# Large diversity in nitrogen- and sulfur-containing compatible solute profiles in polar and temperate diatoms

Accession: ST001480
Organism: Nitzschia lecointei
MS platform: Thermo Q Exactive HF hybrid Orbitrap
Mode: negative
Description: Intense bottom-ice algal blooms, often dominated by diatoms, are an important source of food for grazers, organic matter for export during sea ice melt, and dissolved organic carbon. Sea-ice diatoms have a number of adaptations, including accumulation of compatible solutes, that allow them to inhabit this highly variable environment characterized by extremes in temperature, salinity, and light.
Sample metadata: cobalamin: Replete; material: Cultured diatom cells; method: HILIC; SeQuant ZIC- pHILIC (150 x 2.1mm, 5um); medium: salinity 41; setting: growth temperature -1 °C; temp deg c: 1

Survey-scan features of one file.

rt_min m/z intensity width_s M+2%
5.42 99.019 1.5e5 6 -
5.42 198.078 1.2e5 6 -
5.44 114.935 5.9e5 6 -
5.44 139.031 2.9e5 17 -
5.44 123.055 2.5e5 6 -
5.44 167.057 1.2e5 19 -
5.44 111.019 1.1e5 7 -
5.45 164.071 7.1e5 29 -
5.47 213.074 2.2e5 9 -
5.47 277.145 1.2e5 11 -
5.47 129.055 8.0e4 16 -
5.48 112.998 1.5e5 31 -
5.50 214.080 2.2e5 25 -
5.50 61.005 1.8e5 11 -
5.50 129.091 6.5e4 6 -
5.51 88.003 1.1e5 14 -
5.53 61.027 2.5e5 17 -
5.53 239.140 9.5e4 11 -
5.54 61.017 7.1e5 7 -
5.54 96.008 1.2e5 25 -
5.54 293.177 8.4e4 16 -
5.58 118.040 1.9e5 7 -
5.58 138.066 1.4e5 9 -
5.58 87.008 9.0e4 15 -
5.59 61.036 1.8e5 20 -
5.59 73.028 1.3e5 40 -
5.61 60.869 4.2e5 8 -
5.61 283.638 8.2e4 9 -
5.62 126.997 7.0e5 41 -
5.62 61.027 2.5e5 7 -
5.62 124.990 2.0e5 20 -
5.62 111.055 1.4e5 8 -
5.64 152.986 1.3e5 12 -
5.65 148.952 6.7e4 10 -
5.67 95.024 1.6e5 5 -
5.67 122.035 1.3e5 8 -
5.67 154.947 1.2e5 9 -
5.68 61.027 2.8e5 14 -
5.73 91.039 1.6e5 24 -
5.73 235.121 1.3e5 13 -
